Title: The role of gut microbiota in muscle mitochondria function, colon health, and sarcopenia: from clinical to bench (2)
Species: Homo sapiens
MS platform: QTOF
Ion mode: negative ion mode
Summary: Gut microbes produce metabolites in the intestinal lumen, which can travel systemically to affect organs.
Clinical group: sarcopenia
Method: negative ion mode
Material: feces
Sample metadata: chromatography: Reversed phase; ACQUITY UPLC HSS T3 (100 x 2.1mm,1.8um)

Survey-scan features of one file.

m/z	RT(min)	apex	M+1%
87.009	0.74	5.5e3	-
175.025	0.74	5.0e3	-
154.930	0.74	2.0e3	-
113.025	0.74	1.5e3	-
195.051	0.74	1.4e3	-
110.900	0.74	1.4e3	-
85.030	0.74	1.0e3	-
146.046	0.75	2.2e4	5
124.991	0.75	1.1e4	-
124.008	0.75	8.8e3	-
92.929	0.75	6.0e3	-
215.033	0.75	5.1e3	-
102.056	0.75	4.6e3	-
79.958	0.75	4.0e3	13
94.926	0.75	3.7e3	-
128.036	0.75	2.2e3	-
377.085	0.75	2.0e3	-
217.030	0.75	1.9e3	-
108.903	0.75	1.6e3	-
139.007	0.76	6.1e3	-
176.981	0.76	4.0e3	16
116.973	0.77	4.4e3	-
168.028	0.77	2.5e3	-
184.002	0.77	1.5e3	-
118.969	0.77	1.4e3	-
217.003	0.77	1.1e3	-
132.947	0.77	1.1e3	-
201.026	0.78	3.9e4	13
283.028	0.78	6.7e3	18
299.003	0.78	2.8e3	21
381.005	0.78	2.5e3	32
365.031	0.78	1.6e3	-
141.017	0.79	9.9e4	3
59.015	0.79	1.9e4	-
156.991	0.79	1.8e4	4
418.973	0.79	5.0e3	-
320.997	0.79	4.9e3	-
223.020	0.79	4.6e3	9
434.947	0.79	3.8e3	-
336.971	0.79	3.8e3	-
